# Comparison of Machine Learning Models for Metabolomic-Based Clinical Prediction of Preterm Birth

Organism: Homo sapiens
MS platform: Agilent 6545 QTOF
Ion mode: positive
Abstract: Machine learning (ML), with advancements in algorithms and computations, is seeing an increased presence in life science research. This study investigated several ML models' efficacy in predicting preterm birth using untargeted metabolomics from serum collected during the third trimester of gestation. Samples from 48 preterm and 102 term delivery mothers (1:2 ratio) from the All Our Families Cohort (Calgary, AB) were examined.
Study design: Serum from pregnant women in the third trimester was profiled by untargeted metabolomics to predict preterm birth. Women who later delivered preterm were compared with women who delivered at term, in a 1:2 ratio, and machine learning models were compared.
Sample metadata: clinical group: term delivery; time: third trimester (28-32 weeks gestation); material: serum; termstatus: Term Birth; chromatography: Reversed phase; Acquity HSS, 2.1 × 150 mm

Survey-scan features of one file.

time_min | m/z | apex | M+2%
8.12 | 82.022 | 4.0e2 | -
8.12 | 212.088 | 7.3e2 | -
8.13 | 425.214 | 1.7e3 | -
8.13 | 119.959 | 5.0e2 | -
8.14 | 254.247 | 3.3e2 | -
8.14 | 265.104 | 4.2e2 | -
8.14 | 255.193 | 4.0e2 | -
8.15 | 325.161 | 4.5e2 | -
8.15 | 125.986 | 1.5e3 | -
8.15 | 417.246 | 3.4e2 | -
8.16 | 305.172 | 5.2e2 | -
8.17 | 265.141 | 4.9e2 | -
8.18 | 61.508 | 4.1e2 | -
8.19 | 299.182 | 1.3e3 | -
8.19 | 305.208 | 4.3e2 | -
8.19 | 89.940 | 3.5e2 | -
8.19 | 257.071 | 9.6e2 | -
8.20 | 472.301 | 6.0e2 | -
8.20 | 606.381 | 7.9e2 | -
8.20 | 450.319 | 3.7e2 | -
8.21 | 179.143 | 6.8e2 | -
8.21 | 297.166 | 6.2e2 | -
8.21 | 607.395 | 4.0e2 | -
8.21 | 558.419 | 3.5e2 | -
8.22 | 82.021 | 3.2e2 | -
8.23 | 219.135 | 1.2e3 | -
8.23 | 309.130 | 6.7e2 | -
8.24 | 253.140 | 5.1e2 | -
8.25 | 586.360 | 4.4e2 | -
8.25 | 608.374 | 4.1e2 | -
8.25 | 323.146 | 3.9e2 | -
8.25 | 275.123 | 3.8e2 | -
8.25 | 176.142 | 1.1e3 | -
8.25 | 630.386 | 3.5e2 | -
8.26 | 405.188 | 1.2e3 | -
8.26 | 387.179 | 7.3e2 | -
8.26 | 404.206 | 5.2e2 | -
8.26 | 309.166 | 3.6e2 | -
8.27 | 258.279 | 4.6e2 | -
8.27 | 432.237 | 3.9e2 | -
8.27 | 425.135 | 7.5e2 | -
8.27 | 307.150 | 5.6e2 | -
8.27 | 295.151 | 5.3e2 | -
8.27 | 316.188 | 4.2e2 | -
8.27 | 89.940 | 3.3e2 | -
8.28 | 343.208 | 4.1e2 | -
8.28 | 101.949 | 6.4e2 | -
8.28 | 239.162 | 3.6e2 | -
8.28 | 291.206 | 3.6e2 | -
8.29 | 130.966 | 1.5e3 | -
8.29 | 82.022 | 3.8e2 | -
8.30 | 269.208 | 6.0e2 | -
8.30 | 191.599 | 5.8e2 | -
8.30 | 564.347 | 5.3e2 | -
8.30 | 224.604 | 5.0e2 | -
8.30 | 393.214 | 3.7e2 | -
8.30 | 259.130 | 1.4e3 | -
8.30 | 303.216 | 8.0e2 | -
8.31 | 285.206 | 1.0e3 | -
8.31 | 335.182 | 4.8e2 | -
8.31 | 347.180 | 4.0e2 | -
8.31 | 262.178 | 3.6e2 | -
8.32 | 253.177 | 1.0e3 | -
8.32 | 542.334 | 6.2e2 | -
8.33 | 520.321 | 6.1e2 | -
8.33 | 198.186 | 4.4e2 | -
8.33 | 333.202 | 3.2e2 | -
8.35 | 280.189 | 7.6e2 | -
8.35 | 275.161 | 9.6e2 | -
8.35 | 309.130 | 4.9e2 | -
8.36 | 281.172 | 4.5e2 | -
8.37 | 412.320 | 6.6e2 | -
8.37 | 498.308 | 6.0e2 | -
8.37 | 637.409 | 5.2e2 | -
8.37 | 476.294 | 6.8e2 | -
8.38 | 224.603 | 1.9e3 | -
8.38 | 279.192 | 9.9e2 | -
8.38 | 453.178 | 9.2e2 | -
8.38 | 233.591 | 5.8e2 | -
8.38 | 309.166 | 4.7e2 | -
8.38 | 407.182 | 1.8e3 | -
8.38 | 414.285 | 1.2e3 | -
8.38 | 221.117 | 7.4e2 | -
8.38 | 388.200 | 5.2e2 | -
8.38 | 255.156 | 4.5e2 | -
8.38 | 208.065 | 4.3e2 | -
8.38 | 175.112 | 3.4e2 | -
8.38 | 449.166 | 3.3e2 | -
8.38 | 470.168 | 3.3e2 | -
8.39 | 232.590 | 7.0e2 | -
8.39 | 476.185 | 6.3e2 | -
8.39 | 459.195 | 5.0e2 | -
8.39 | 305.208 | 4.1e2 | -
8.39 | 178.581 | 9.0e2 | -
8.39 | 593.385 | 7.4e2 | -
8.39 | 199.093 | 6.7e2 | -
8.39 | 291.156 | 4.4e2 | -
8.39 | 89.939 | 3.7e2 | -
8.40 | 262.143 | 8.9e2 | -
8.40 | 208.099 | 5.1e2 | -
8.40 | 315.135 | 5.1e2 | -
8.41 | 367.172 | 1.2e3 | -
8.41 | 339.153 | 1.0e3 | -
8.41 | 472.302 | 6.1e2 | -
8.41 | 454.282 | 5.2e2 | -
8.41 | 269.172 | 1.1e3 | -
8.41 | 450.320 | 5.3e2 | -
8.41 | 242.070 | 4.7e2 | -
8.41 | 219.135 | 3.8e2 | -
8.41 | 347.182 | 3.8e2 | -
8.41 | 187.586 | 3.6e2 | -
8.42 | 467.166 | 1.4e3 | -
8.42 | 172.052 | 9.7e2 | -
8.42 | 340.023 | 4.7e2 | -
8.42 | 233.153 | 4.6e2 | -
8.42 | 121.029 | 4.5e2 | -
8.42 | 307.048 | 1.2e3 | -
8.42 | 159.525 | 3.9e2 | -
8.42 | 181.039 | 3.3e2 | -
8.43 | 299.182 | 1.9e3 | -
8.43 | 251.127 | 6.3e2 | -
8.44 | 209.117 | 4.4e2 | -
8.44 | 549.359 | 1.2e3 | -
8.44 | 96.960 | 4.2e2 | -
8.45 | 379.208 | 4.0e2 | -
8.45 | 432.268 | 3.3e2 | -
8.46 | 439.229 | 1.1e3 | -
8.46 | 319.187 | 3.6e2 | -
8.46 | 437.192 | 6.7e2 | -
8.46 | 506.336 | 3.7e2 | -
8.48 | 156.965 | 3.3e2 | -
8.48 | 505.333 | 1.5e3 | -
8.48 | 261.146 | 4.0e2 | -
8.48 | 89.939 | 3.9e2 | -
8.49 | 333.202 | 1.5e3 | -
8.49 | 337.162 | 4.9e2 | -
8.49 | 219.174 | 4.6e2 | -
8.52 | 339.177 | 9.1e2 | -
8.52 | 363.177 | 7.9e2 | -
8.52 | 88.509 | 4.4e2 | -
8.52 | 462.310 | 4.1e2 | -
8.52 | 561.359 | 8.3e2 | -
8.52 | 489.302 | 8.2e2 | -
8.53 | 143.959 | 3.4e2 | -
8.54 | 461.307 | 1.7e3 | -
8.54 | 231.136 | 1.2e3 | -
8.54 | 121.088 | 1.1e3 | -
8.55 | 122.096 | 1.1e3 | -
8.55 | 61.508 | 4.3e2 | -
8.56 | 305.208 | 1.5e3 | -
8.56 | 335.218 | 3.9e2 | -
8.57 | 269.208 | 1.0e3 | -
8.57 | 297.178 | 3.6e2 | -
8.58 | 186.186 | 4.9e2 | -
8.58 | 156.965 | 3.4e2 | -
8.58 | 99.003 | 3.4e2 | -
8.58 | 321.166 | 9.7e2 | -
8.58 | 335.182 | 4.3e2 | -
8.59 | 128.951 | 1.2e3 | -
8.59 | 249.145 | 5.6e2 | -
8.59 | 615.380 | 3.3e2 | -
8.60 | 417.281 | 1.9e3 | -
8.60 | 323.145 | 4.9e2 | -
8.60 | 315.156 | 4.4e2 | -
8.62 | 333.166 | 1.9e3 | -
8.64 | 571.354 | 3.5e2 | -
8.65 | 329.004 | 4.2e2 | -
8.65 | 261.145 | 3.9e2 | -
8.65 | 350.986 | 1.5e3 | -
8.66 | 373.255 | 6.4e2 | -
8.66 | 327.007 | 4.2e2 | -
8.67 | 348.989 | 1.4e3 | -
8.67 | 352.984 | 3.8e2 | -
8.68 | 98.984 | 4.1e2 | -
8.68 | 61.508 | 3.6e2 | -
8.68 | 269.172 | 7.3e2 | -
8.68 | 235.166 | 6.4e2 | -
8.68 | 339.213 | 4.6e2 | -
8.68 | 469.287 | 3.5e2 | -
8.69 | 88.509 | 3.3e2 | -
8.69 | 221.151 | 1.9e3 | -
8.70 | 447.273 | 4.9e2 | -
8.70 | 345.203 | 4.8e2 | -
8.70 | 69.515 | 4.4e2 | -
8.71 | 549.343 | 4.3e2 | -
8.71 | 289.201 | 4.2e2 | -
8.72 | 277.141 | 7.1e2 | -
8.72 | 258.279 | 4.8e2 | -
8.72 | 293.172 | 3.7e2 | -
8.73 | 664.422 | 5.8e2 | -
8.73 | 333.202 | 4.9e2 | -
8.73 | 86.517 | 4.1e2 | -
8.73 | 324.216 | 3.8e2 | -
8.73 | 105.934 | 3.4e2 | -
8.74 | 363.177 | 8.2e2 | -
8.74 | 293.136 | 5.6e2 | -
8.74 | 179.106 | 4.6e2 | -
8.74 | 527.328 | 4.0e2 | -
8.75 | 304.299 | 5.4e2 | -
8.75 | 425.260 | 5.2e2 | -
8.75 | 195.583 | 8.1e2 | -
8.76 | 403.248 | 5.9e2 | -
8.79 | 381.234 | 6.8e2 | -
8.79 | 237.146 | 5.7e2 | -
8.79 | 90.976 | 3.5e2 | -
8.79 | 505.315 | 3.5e2 | -
8.80 | 329.229 | 1.2e3 | -
8.80 | 61.508 | 4.9e2 | -
8.80 | 351.215 | 5.5e2 | -
8.81 | 407.182 | 6.1e2 | -
8.81 | 295.152 | 5.5e2 | -
8.81 | 426.299 | 5.3e2 | -
8.81 | 386.252 | 4.9e2 | -
8.81 | 468.307 | 6.0e2 | -
8.81 | 313.164 | 4.2e2 | -
8.82 | 695.453 | 7.3e2 | -
8.83 | 357.203 | 5.9e2 | -
8.83 | 279.156 | 4.8e2 | -
8.83 | 331.142 | 3.4e2 | -
8.83 | 163.586 | 5.7e2 | -
8.83 | 347.218 | 3.8e2 | -
8.84 | 453.245 | 8.4e2 | -
8.84 | 431.261 | 4.2e2 | -
8.85 | 432.251 | 4.3e2 | -
8.85 | 140.961 | 3.5e2 | -
8.85 | 339.213 | 1.4e3 | -
8.85 | 172.169 | 1.1e3 | -
8.85 | 234.148 | 4.6e2 | -
8.86 | 233.587 | 5.7e2 | -
8.86 | 181.076 | 5.4e2 | -
8.86 | 160.562 | 6.1e2 | -
8.87 | 98.961 | 3.2e2 | -
8.88 | 651.427 | 1.0e3 | -
8.89 | 89.008 | 7.7e2 | -
8.89 | 96.960 | 3.8e2 | -
8.89 | 105.934 | 3.5e2 | -
8.90 | 296.161 | 5.8e2 | -
8.90 | 274.180 | 3.4e2 | -
8.90 | 652.430 | 3.3e2 | -
8.92 | 325.161 | 9.8e2 | -
8.92 | 319.187 | 9.5e2 | -
8.92 | 317.172 | 4.4e2 | -
8.93 | 267.193 | 5.4e2 | -
8.93 | 311.145 | 3.3e2 | -
8.93 | 607.401 | 1.4e3 | -
8.93 | 157.083 | 8.0e2 | -
8.93 | 69.994 | 6.2e2 | -
8.93 | 363.177 | 3.9e2 | -
8.93 | 293.172 | 3.3e2 | -
8.94 | 251.198 | 9.0e2 | -
8.94 | 411.204 | 6.9e2 | -
8.94 | 297.110 | 4.5e2 | -
8.94 | 351.176 | 3.6e2 | -
8.94 | 247.167 | 1.2e3 | -
8.94 | 215.095 | 5.8e2 | -
8.94 | 276.196 | 5.3e2 | -
8.94 | 238.111 | 4.5e2 | -
8.94 | 285.145 | 4.0e2 | -
8.94 | 380.254 | 3.7e2 | -
8.94 | 333.202 | 3.5e2 | -
8.94 | 203.102 | 3.3e2 | -
8.95 | 278.208 | 1.4e3 | -
8.95 | 323.146 | 1.2e3 | -
8.95 | 140.068 | 9.5e2 | -
8.95 | 197.084 | 3.6e2 | -
8.95 | 341.156 | 8.2e2 | -
8.95 | 281.208 | 7.8e2 | -
8.95 | 602.445 | 3.8e2 | -
8.95 | 243.090 | 3.8e2 | -
8.96 | 241.177 | 1.3e3 | -
8.96 | 425.214 | 1.0e3 | -
8.96 | 608.404 | 3.9e2 | -
8.96 | 86.517 | 3.9e2 | -
8.96 | 520.321 | 3.8e2 | -
8.98 | 209.190 | 8.0e2 | -
8.98 | 395.229 | 6.0e2 | -
8.99 | 119.086 | 7.5e2 | -
8.99 | 330.336 | 4.7e2 | -
8.99 | 281.137 | 3.4e2 | -
9.00 | 188.144 | 9.2e2 | -
9.00 | 563.375 | 1.7e3 | -
9.00 | 851.396 | 1.1e3 | -
9.00 | 514.315 | 7.9e2 | -
9.00 | 227.083 | 4.7e2 | -
9.00 | 112.967 | 4.1e2 | -
9.01 | 494.252 | 7.2e2 | -
9.01 | 558.419 | 3.6e2 | -
9.01 | 140.961 | 3.4e2 | -
9.01 | 473.263 | 3.3e2 | -
9.02 | 490.289 | 1.3e3 | -
9.02 | 295.189 | 1.3e3 | -
9.03 | 498.307 | 5.5e2 | -
9.03 | 323.155 | 5.2e2 | -
9.04 | 253.631 | 1.2e3 | -
9.04 | 187.586 | 7.3e2 | -
9.04 | 61.508 | 4.7e2 | -
9.04 | 255.193 | 4.2e2 | -
9.04 | 275.161 | 3.8e2 | -
9.04 | 491.293 | 3.6e2 | -
9.05 | 96.960 | 3.4e2 | -
9.06 | 564.378 | 5.0e2 | -
9.06 | 239.162 | 4.1e2 | -
9.06 | 297.240 | 3.9e2 | -
9.06 | 224.143 | 9.7e2 | -
9.08 | 122.096 | 1.2e3 | -
9.08 | 619.401 | 5.1e2 | -
9.08 | 69.515 | 4.3e2 | -
9.09 | 476.295 | 7.7e2 | -
9.09 | 275.161 | 4.2e2 | -
9.09 | 454.783 | 4.8e2 | -
9.10 | 121.088 | 7.0e2 | -
9.10 | 279.192 | 5.3e2 | -
9.10 | 191.163 | 5.3e2 | -
9.10 | 335.218 | 4.1e2 | -
9.11 | 519.349 | 2.1e3 | -
9.11 | 251.163 | 6.1e2 | -
9.12 | 476.796 | 3.9e2 | -
9.12 | 353.193 | 3.5e2 | -
9.12 | 307.223 | 5.8e2 | -
9.12 | 547.343 | 5.3e2 | -
9.13 | 454.282 | 1.0e3 | -
9.13 | 451.803 | 3.8e2 | -
9.14 | 276.195 | 1.6e3 | -
9.14 | 323.146 | 1.0e3 | -
9.15 | 198.601 | 3.9e2 | -
9.15 | 514.393 | 3.4e2 | -
9.16 | 494.323 | 4.7e2 | -
9.16 | 425.213 | 4.0e2 | -
9.17 | 432.268 | 1.1e3 | -
9.17 | 518.323 | 1.6e3 | -
9.17 | 540.304 | 4.8e2 | -
9.17 | 429.790 | 4.3e2 | -
9.17 | 111.020 | 3.3e2 | -
9.18 | 278.639 | 6.5e2 | -
9.18 | 432.770 | 5.4e2 | -
9.20 | 61.508 | 3.7e2 | -
9.21 | 542.323 | 1.4e3 | -
9.21 | 495.189 | 5.0e2 | -
9.21 | 290.638 | 4.9e2 | -
9.21 | 564.304 | 4.7e2 | -
9.21 | 235.166 | 4.5e2 | -
9.21 | 324.141 | 4.3e2 | -
9.21 | 116.971 | 4.0e2 | -
9.22 | 365.171 | 1.4e3 | -
9.22 | 445.278 | 9.3e2 | -
9.22 | 337.233 | 6.3e2 | -
9.22 | 427.268 | 4.2e2 | -
9.22 | 242.117 | 1.0e3 | -
9.22 | 476.325 | 5.0e2 | -
9.22 | 69.515 | 3.7e2 | -
9.22 | 462.305 | 3.4e2 | -
9.23 | 410.757 | 5.4e2 | -
9.23 | 722.464 | 4.0e2 | -
9.24 | 319.187 | 7.9e2 | -
9.24 | 356.278 | 7.9e2 | -
9.24 | 105.953 | 3.3e2 | -
9.25 | 593.367 | 3.3e2 | -
9.25 | 410.256 | 1.2e3 | -
9.26 | 407.777 | 3.9e2 | -
9.26 | 251.161 | 3.2e2 | -
9.26 | 439.229 | 3.5e2 | -
9.27 | 272.257 | 3.9e2 | -
9.27 | 140.961 | 3.5e2 | -
9.28 | 227.200 | 1.9e3 | -
9.28 | 388.744 | 4.4e2 | -
9.30 | 753.494 | 6.4e2 | -
9.30 | 358.258 | 4.0e2 | -
9.30 | 388.243 | 1.1e3 | -
9.30 | 305.208 | 8.3e2 | -
9.30 | 571.355 | 4.5e2 | -
9.30 | 295.188 | 4.3e2 | -
9.31 | 279.098 | 8.6e2 | -
9.31 | 235.166 | 3.6e2 | -
9.32 | 679.459 | 1.6e3 | -
9.33 | 111.020 | 3.3e2 | -
9.34 | 549.341 | 7.1e2 | -
9.34 | 680.462 | 5.1e2 | -
9.34 | 431.296 | 1.4e3 | -
9.34 | 279.156 | 5.2e2 | -
9.35 | 267.140 | 5.8e2 | -
9.35 | 267.192 | 4.2e2 | -
9.35 | 86.517 | 3.3e2 | -
9.36 | 516.305 | 1.5e3 | -
9.36 | 383.166 | 7.6e2 | -
9.36 | 432.300 | 3.6e2 | -
9.37 | 266.639 | 1.4e3 | -
9.37 | 549.843 | 4.5e2 | -
9.37 | 365.171 | 1.1e3 | -
9.37 | 269.136 | 3.5e2 | -
9.38 | 709.469 | 1.3e3 | -
9.39 | 353.229 | 7.0e2 | -
9.39 | 527.830 | 5.4e2 | -
9.39 | 524.851 | 4.3e2 | -
9.39 | 366.229 | 3.8e2 | -
9.39 | 415.211 | 3.8e2 | -
9.39 | 140.961 | 3.3e2 | -
9.41 | 119.959 | 4.2e2 | -
9.41 | 527.329 | 7.4e2 | -
9.41 | 247.167 | 3.4e2 | -
9.42 | 274.180 | 1.7e3 | -
